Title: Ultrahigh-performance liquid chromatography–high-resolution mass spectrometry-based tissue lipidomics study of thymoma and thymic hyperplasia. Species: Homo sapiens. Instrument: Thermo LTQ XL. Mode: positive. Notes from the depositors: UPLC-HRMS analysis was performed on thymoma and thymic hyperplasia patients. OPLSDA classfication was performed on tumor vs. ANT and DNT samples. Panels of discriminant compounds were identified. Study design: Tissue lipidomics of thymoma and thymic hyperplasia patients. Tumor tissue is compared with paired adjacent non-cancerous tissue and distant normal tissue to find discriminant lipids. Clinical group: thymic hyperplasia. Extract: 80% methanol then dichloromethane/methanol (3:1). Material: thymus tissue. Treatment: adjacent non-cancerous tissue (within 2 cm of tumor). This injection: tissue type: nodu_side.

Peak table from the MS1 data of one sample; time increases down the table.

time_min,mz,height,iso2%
1.86,356.940,3.0e3,-
1.88,200.153,4.3e3,-
1.88,193.974,3.7e3,-
1.90,518.172,6.0e3,29
1.92,225.149,7.5e3,-
1.92,180.102,4.6e3,-
1.92,434.304,4.5e3,-
1.94,407.385,1.4e4,-
1.94,396.456,5.7e3,-
1.94,152.071,4.9e3,-
1.96,546.521,3.0e3,-
1.98,212.149,3.3e3,-
1.99,490.344,1.5e4,-
2.01,610.555,1.9e4,-
2.01,962.670,7.5e3,24
2.01,384.338,5.4e3,-
2.01,473.316,4.2e3,-
2.01,166.086,3.6e3,-
2.03,934.641,1.3e4,22
2.03,200.154,4.1e3,-
2.03,521.117,3.2e3,-
2.05,566.175,6.9e3,-
2.05,270.207,3.5e3,-
2.07,172.133,6.7e3,-
2.07,816.641,3.3e3,-
2.09,205.075,7.5e3,-
2.09,200.157,3.7e3,-
2.11,436.414,1.5e4,-
2.11,422.398,4.2e3,-
2.11,462.429,3.4e3,-
2.11,338.328,3.0e3,-
2.12,236.113,4.0e3,-
2.16,144.982,3.5e3,-
2.18,274.018,3.9e3,-
2.18,495.487,3.1e3,-
2.20,100.075,4.8e3,-
2.20,429.395,4.2e3,-
2.20,532.187,3.0e3,-
2.20,539.147,3.0e3,-
2.22,340.357,1.4e4,-
2.22,198.290,6.1e3,-
2.23,200.149,4.1e3,-
2.23,338.330,3.3e3,-
2.25,161.071,4.6e3,-
2.27,184.073,9.0e3,-
2.27,104.070,8.3e3,-
2.27,371.399,5.1e3,-
2.27,141.138,3.3e3,-
2.27,232.050,3.1e3,-
2.29,209.097,3.6e3,-
2.31,130.159,3.0e4,-
2.31,238.144,2.7e4,-
2.31,123.091,6.8e3,-
2.31,198.291,6.4e3,-
2.31,117.138,4.5e3,-
2.31,346.906,3.7e3,-
2.33,194.060,5.4e3,-
2.38,410.318,1.5e4,-
2.38,109.076,9.3e3,-
2.40,168.123,4.7e3,-
2.42,516.425,9.8e3,-
2.42,488.392,4.5e3,-
2.46,198.295,5.9e3,-
2.46,218.061,5.5e3,-
2.46,429.422,4.8e3,-
2.48,352.357,1.7e4,-
2.48,385.340,3.1e3,-
2.49,429.439,2.9e3,-
2.51,429.419,6.0e3,-
2.51,384.359,5.4e3,-
2.51,232.050,3.7e3,-
2.53,410.472,1.6e4,-
2.53,231.971,6.7e3,-
2.53,198.292,5.8e3,-
2.55,528.497,2.9e3,-
2.57,223.149,1.3e4,-
2.57,366.322,5.1e3,-
2.57,338.325,3.5e3,-
2.59,312.326,1.1e4,-
2.59,340.321,6.9e3,-
2.59,488.393,4.2e3,-
2.59,429.446,3.5e3,-
2.59,142.027,3.1e3,-
2.60,649.660,2.1e4,-
2.62,355.369,4.0e4,-
2.62,422.294,9.3e3,-
2.62,514.367,5.6e3,-
2.62,588.289,3.9e3,-
2.62,300.202,3.1e3,-
2.64,360.323,6.0e3,-
2.66,383.400,4.3e4,-
2.66,407.351,3.1e3,-
2.69,171.992,9.0e3,-
2.71,130.086,7.3e3,-
2.71,200.152,4.9e3,-
2.77,682.612,6.1e3,-
2.77,187.047,3.8e3,-
2.81,145.017,3.3e3,-
2.82,670.467,1.5e4,-
2.82,642.436,9.5e3,-
